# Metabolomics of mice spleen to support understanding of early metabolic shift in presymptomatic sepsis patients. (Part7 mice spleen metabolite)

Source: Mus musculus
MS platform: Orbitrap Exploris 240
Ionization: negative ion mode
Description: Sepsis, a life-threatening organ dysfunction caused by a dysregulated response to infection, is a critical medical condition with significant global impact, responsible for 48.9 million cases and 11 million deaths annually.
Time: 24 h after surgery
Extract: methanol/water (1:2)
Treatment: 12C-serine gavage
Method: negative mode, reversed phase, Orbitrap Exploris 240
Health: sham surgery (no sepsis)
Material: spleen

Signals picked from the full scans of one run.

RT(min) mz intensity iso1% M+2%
0.22 492.795 3.7e4 - -
0.22 322.879 3.7e4 - -
0.23 511.793 2.3e5 26 -
0.23 308.864 1.5e5 - -
0.23 144.943 1.4e5 - -
0.23 494.790 1.4e5 21 -
0.23 102.934 1.1e5 - -
0.23 145.941 7.9e4 - -
0.23 232.931 7.9e4 - -
0.23 334.864 7.3e4 - -
0.23 334.880 5.3e4 - -
0.23 252.830 4.9e4 - -
0.23 104.929 4.7e4 - -
0.23 209.927 4.5e4 - -
0.24 136.910 2.6e5 - -
0.24 326.830 2.0e5 10 31
0.24 482.790 1.0e5 25 55
0.24 416.797 1.0e5 22 -
0.24 330.887 9.2e4 - -
0.24 349.868 9.0e4 - -
0.24 128.878 8.0e4 - -
0.24 611.717 7.6e4 35 23
0.24 184.957 7.3e4 - -
0.24 466.792 7.3e4 - -
0.24 408.789 7.1e4 - -
0.24 138.907 6.7e4 - -
0.24 207.919 6.5e4 - -
0.24 316.801 5.1e4 - -
0.24 153.900 5.1e4 - -
0.24 420.790 4.7e4 - -
0.24 342.871 4.5e4 - -
0.24 599.717 4.5e4 - -
0.24 203.906 4.2e4 - -
0.24 169.945 4.0e4 - -
0.24 280.869 3.7e4 - -
0.25 344.866 2.3e5 15 -
0.25 307.856 2.3e5 - -
0.25 453.786 9.0e4 - -
0.25 121.913 7.6e4 - -
0.25 335.862 6.7e4 - -
0.25 298.835 6.6e4 - -
0.25 197.890 6.5e4 - -
0.25 161.885 5.4e4 - -
0.25 163.929 5.4e4 - -
0.25 100.953 4.7e4 - -
0.25 142.897 4.6e4 - -
0.25 447.815 4.6e4 - -
0.25 92.920 4.5e4 - -
0.25 562.728 4.3e4 - -
0.25 320.859 3.7e4 - -
0.27 142.947 5.1e4 - -
0.29 159.869 1.5e5 - -
0.29 230.766 1.3e5 - -
0.29 159.887 7.0e4 - -
0.29 210.885 6.5e4 - -
0.29 100.904 5.4e4 - -
0.29 236.759 5.0e4 - -
0.29 255.770 3.9e4 - -
0.30 232.764 2.2e5 - -
0.30 234.761 1.4e5 - -
0.30 138.860 8.0e4 - -
0.30 270.866 5.4e4 - -
0.30 263.866 4.3e4 - -
0.30 343.870 4.3e4 - -
0.32 334.838 1.2e5 16 -
0.32 178.880 6.8e4 - -
0.33 172.938 4.8e4 - -
0.36 461.795 1.4e5 - -
0.36 215.926 4.0e4 - -
0.37 199.936 8.1e4 - -
0.38 197.940 1.1e5 - -
0.39 168.946 3.6e4 - -
0.40 346.865 5.9e4 - -
0.42 200.933 9.7e4 - -
0.54 98.907 1.3e5 - -
0.55 315.864 1.1e5 - -
0.56 463.794 1.2e5 - -
0.56 227.901 4.7e4 - -
0.56 459.799 3.6e4 - -
0.60 68.996 2.4e5 - -
0.65 145.881 7.3e4 - -
0.65 257.819 5.7e4 - -
0.65 230.843 4.1e4 - -
0.66 68.996 2.6e5 - -
0.66 195.811 5.2e4 - -
0.67 161.850 1.9e5 - -
0.67 129.867 1.6e5 - -
0.67 209.834 1.6e5 - -
0.68 123.902 1.7e5 - -
0.68 165.844 6.4e4 - -
0.68 228.846 5.6e4 - -
0.68 141.913 5.1e4 - -
0.68 255.822 4.5e4 - -
0.72 496.790 5.4e4 - -
0.76 116.929 2.3e5 - -
0.76 153.913 2.0e5 - -
0.76 189.871 1.7e5 - -
0.76 169.907 8.4e4 - -
0.76 126.874 4.4e4 - -
0.76 93.909 3.9e4 - -
0.77 216.871 4.6e4 - -
0.77 309.856 4.5e4 - -
0.81 500.785 4.4e4 31 -
0.82 68.996 3.0e5 - -
0.85 116.928 3.0e5 - -
0.85 187.874 2.5e5 - -
0.85 163.847 2.1e5 - -
0.85 219.863 2.1e5 - -
0.85 173.926 1.6e5 - -
0.85 238.875 1.3e5 - -
0.85 213.873 1.2e5 - -
0.85 85.947 1.1e5 - -
0.85 102.934 1.1e5 - -
0.85 143.884 1.1e5 - -
0.85 123.878 1.1e5 - -
0.85 148.879 9.9e4 - -
0.85 293.885 9.6e4 - -
0.85 265.890 9.5e4 - -
0.85 119.908 8.8e4 - -
0.85 197.808 7.6e4 - -
0.85 242.888 7.0e4 - -
0.85 157.863 6.3e4 - -
0.85 158.908 6.3e4 - -
0.85 210.879 6.2e4 - -
0.85 171.879 6.1e4 - -
0.85 283.856 4.9e4 - -
0.85 130.936 4.8e4 - -
0.85 240.872 4.7e4 - -
0.85 101.934 4.5e4 - -
0.87 252.916 8.3e4 - -
0.88 352.853 7.7e4 - -
0.88 455.787 4.1e4 - -
0.89 455.759 4.1e4 - -
0.90 199.899 2.5e5 - -
0.90 179.936 2.4e5 - -
0.90 143.935 1.7e5 - -
0.90 91.912 1.2e5 - -
0.90 248.904 8.8e4 - -
0.90 155.910 8.5e4 - -
0.90 498.785 8.1e4 - -
0.90 303.913 8.1e4 - -
0.90 103.920 5.9e4 - -
0.90 151.897 5.3e4 - -
0.90 335.862 4.7e4 - -
0.90 87.925 4.5e4 - -
0.90 343.870 4.0e4 - -
0.91 136.910 3.0e5 - -
0.91 126.881 2.5e5 - -
0.91 344.866 2.5e5 15 -
0.91 170.871 2.1e5 - -
0.91 123.902 2.0e5 - -
0.91 128.878 1.7e5 - -
0.91 154.946 1.6e5 - -
0.91 172.868 1.4e5 - -
0.91 334.838 1.2e5 - -
0.91 257.914 1.2e5 - -
0.91 196.941 1.2e5 - -
0.91 326.830 1.1e5 - -
0.91 308.864 1.1e5 - -
0.91 187.861 1.0e5 - -
0.91 138.907 9.6e4 - -
0.91 197.890 8.8e4 - -
0.91 183.848 8.1e4 - -
0.91 92.920 7.8e4 - -
0.91 248.887 7.6e4 - -
0.91 153.900 7.2e4 - -
0.91 215.926 7.1e4 - -
0.91 210.885 6.7e4 - -
0.91 163.929 6.5e4 - -
0.91 238.858 5.6e4 - -
0.91 193.877 5.6e4 - -
0.91 185.845 5.5e4 - -
0.91 336.836 5.5e4 - -
0.91 342.871 5.4e4 - -
0.91 258.916 5.4e4 - -
0.91 161.926 5.3e4 - -
0.91 203.906 5.1e4 - -
0.91 270.866 5.0e4 - -
0.91 240.855 3.8e4 - -
0.91 298.835 3.8e4 - -
0.92 189.858 8.3e4 - -
0.92 275.919 8.1e4 - -
0.92 349.868 6.9e4 - -
0.92 212.882 6.0e4 - -
0.92 265.851 4.7e4 - -
0.92 328.828 4.1e4 - -
0.92 267.848 3.7e4 - -
0.95 159.869 9.3e4 - -
0.95 152.979 7.1e4 - -
0.95 285.909 5.3e4 - -
0.95 160.893 4.7e4 - -
0.95 208.977 4.7e4 - -
0.95 195.907 4.5e4 - -
0.95 141.868 3.8e4 - -
0.96 229.874 2.8e5 - -
0.96 134.988 2.8e5 - -
0.96 223.902 1.5e5 - -
0.96 133.907 1.4e5 - -
0.96 164.836 1.1e5 - -
0.96 231.871 1.1e5 - -
0.96 207.976 1.1e5 - -
0.96 226.900 8.2e4 - -
0.96 246.965 7.2e4 - -
0.96 149.887 5.2e4 - -
0.96 180.982 4.5e4 - -
0.96 136.983 4.1e4 - -
0.97 339.838 4.4e4 - -
0.98 219.845 1.7e5 - -
0.98 221.842 1.1e5 - -
1.00 220.909 7.0e4 - -
1.00 462.840 4.0e4 - -
1.01 402.917 2.3e5 28 28
1.01 131.984 2.2e5 - -
1.01 386.939 2.2e5 - -
1.01 294.880 2.1e5 22 51
1.01 302.874 2.1e5 - -
1.01 233.931 1.9e5 - -
1.01 289.949 1.5e5 27 -
1.01 275.906 1.4e5 - -
1.01 418.890 1.3e5 31 37
1.01 320.886 1.3e5 - -
1.01 306.869 1.3e5 26 -
1.01 434.867 1.1e5 - -
1.01 387.940 9.7e4 - -
1.01 388.937 9.0e4 - -
1.01 340.946 8.3e4 - -
1.01 260.919 8.1e4 - -
1.01 144.904 6.9e4 - -
1.01 312.917 6.6e4 - -
1.01 205.936 6.6e4 - -
1.01 532.872 6.5e4 - -
1.01 178.949 6.2e4 - -
1.01 548.848 6.2e4 - -
1.01 154.933 6.2e4 - -
1.01 262.930 6.0e4 - -
1.01 117.936 5.9e4 - -
1.01 102.989 5.5e4 - -
1.01 389.887 5.4e4 - -
1.01 273.193 5.1e4 - -
1.01 110.943 4.8e4 - -
1.01 188.894 4.7e4 - -
1.01 305.872 4.6e4 - -
1.01 276.915 4.4e4 - -
1.01 317.886 4.4e4 - -
1.01 302.913 3.9e4 - -
1.01 308.906 3.8e4 - -
1.01 190.889 3.7e4 - -
1.01 100.914 3.7e4 - -
1.02 136.872 1.9e5 8 28
1.02 134.875 1.6e5 - -
1.02 180.862 8.5e4 - -
1.02 178.865 7.1e4 - -
1.02 182.860 4.8e4 - -
1.02 450.840 4.0e4 - -
1.02 140.868 3.7e4 - -
1.04 168.836 2.1e5 - -
1.04 172.830 1.9e5 - -
1.05 625.187 1.8e5 - -
1.06 226.966 7.8e4 - -
1.06 282.157 4.0e4 - -
1.07 258.916 6.8e4 - -
1.07 161.046 3.7e4 - -
1.08 121.913 2.6e5 - -
1.08 342.984 1.4e5 - -
1.08 327.010 8.1e4 - -
1.08 192.929 6.7e4 - -
1.08 384.851 4.9e4 - -
1.09 202.120 2.1e5 - -
1.09 258.038 1.8e5 - -
1.11 289.033 1.7e5 - -
1.12 244.963 2.2e5 - -
1.12 138.860 1.2e5 - -
1.12 171.006 1.0e5 - -
1.12 201.071 9.8e4 - -
1.12 177.845 9.5e4 - -
1.12 229.012 9.2e4 - -
1.12 168.991 6.8e4 - -
1.12 203.074 6.1e4 - -
1.13 74.025 3.0e5 - -
1.13 179.056 2.5e5 - -
1.13 113.036 2.3e5 - -
1.13 165.844 2.1e5 - -
1.13 129.019 2.1e5 - -
1.13 217.865 1.9e5 - -
1.13 114.020 1.6e5 - -
1.13 79.957 1.5e5 - -
1.13 179.842 1.5e5 - -
1.13 115.004 1.4e5 - -
1.13 87.009 1.2e5 - -
1.13 101.024 4.9e4 - -
1.14 246.146 2.9e5 - -
1.14 307.074 2.9e5 - -
1.14 260.125 2.5e5 - -
1.14 147.030 2.4e5 - -
1.14 269.938 2.2e5 - -
1.14 432.088 2.1e5 - -
1.14 215.869 1.9e5 - -
1.14 193.035 1.7e5 - -
1.14 178.815 1.6e5 - -
1.14 272.958 1.3e5 - -
1.14 96.960 1.0e5 - -
1.14 180.813 6.5e4 - -
1.14 268.930 6.0e4 - -
1.15 189.940 2.6e5 - -
1.15 186.934 2.4e5 - -
1.15 141.936 2.4e5 - -
1.15 242.115 1.7e5 - -
1.15 142.944 1.6e5 - -
1.15 310.941 1.3e5 - -
1.15 111.009 9.1e4 - -
1.15 223.923 8.1e4 - -
1.15 209.030 7.0e4 - -
1.15 85.947 5.6e4 - -
1.15 269.089 4.8e4 - -
1.15 267.072 4.5e4 - -
1.15 144.952 4.5e4 - -
1.16 366.109 1.9e5 - -
1.16 221.926 1.7e5 - -
1.16 221.903 1.5e5 - -
1.16 177.913 1.5e5 - -
1.16 183.848 1.1e5 - -
1.16 185.845 6.7e4 - -
1.16 203.937 4.8e4 - -
1.16 179.910 4.1e4 - -
1.17 170.833 2.2e5 - -
1.17 245.089 1.7e5 - -
1.17 211.084 1.5e5 - -
1.17 168.836 1.4e5 - -
1.17 339.838 1.3e5 - -
1.17 166.018 1.2e5 - -
1.17 172.830 1.1e5 - -
1.17 299.919 1.0e5 23 -
1.17 181.029 9.7e4 - -
1.17 233.971 7.8e4 - -
1.17 212.905 5.5e4 - -
1.17 170.871 5.2e4 - -
1.18 127.051 1.8e5 - -
1.18 248.108 1.5e5 - -
1.18 187.861 1.4e5 - -
1.18 189.858 1.0e5 - -
1.18 248.922 5.5e4 - -
1.19 258.979 2.6e5 - -
1.19 255.110 2.4e5 - -
1.19 316.001 1.4e5 - -
1.19 113.072 1.3e5 - -
1.19 101.072 1.3e5 - -
1.19 124.991 8.8e4 - -
1.20 156.078 1.2e5 - -
1.20 184.073 1.0e5 - -
1.20 269.995 9.2e4 - -
1.20 295.065 8.8e4 - -
1.20 163.025 6.1e4 - -
1.20 273.030 5.7e4 - -
1.21 403.149 2.6e5 - -
1.21 151.077 2.0e5 - -
1.21 282.121 1.1e5 - -
1.21 161.046 8.7e4 - -
1.21 154.015 8.3e4 - -
1.21 133.014 7.1e4 - -
1.21 268.964 5.9e4 - -
1.21 75.009 4.8e4 - -
1.21 251.079 4.8e4 - -
1.22 347.018 2.9e5 - -
1.22 245.971 2.6e5 - -
1.22 135.030 2.5e5 - -
1.22 346.011 2.1e5 - -
1.22 118.993 9.1e4 - -
1.22 369.121 8.5e4 - -
1.22 315.081 7.9e4 - -
1.22 158.931 5.9e4 - -
1.22 71.014 5.6e4 - -
1.22 253.979 5.5e4 - -
1.22 319.985 5.5e4 - -
1.22 176.942 4.7e4 - -
1.22 187.933 4.7e4 - -
1.22 211.001 3.9e4 - -
1.24 217.048 2.7e5 - -
1.24 259.105 1.9e5 - -
1.24 235.942 1.9e5 - -
1.24 268.105 1.2e5 - -
1.24 181.072 1.1e5 - -
1.24 101.024 7.7e4 - -
1.24 224.804 6.8e4 - -
1.24 226.801 5.2e4 - -
1.24 200.973 4.1e4 - -
1.25 260.137 2.8e5 - -
1.25 275.054 1.5e5 - -
1.25 239.077 5.8e4 - -
1.25 237.939 5.6e4 - -
1.25 277.051 5.1e4 - -
1.26 229.047 2.8e5 7 -
1.26 120.013 2.1e5 - -
1.26 209.909 1.8e5 - -
1.26 293.944 1.6e5 - -
1.26 339.838 1.2e5 - -
1.26 283.105 9.1e4 - -
1.26 377.868 6.8e4 - -
1.26 353.070 6.5e4 - -
1.26 288.132 5.6e4 - -
1.26 341.835 5.6e4 - -
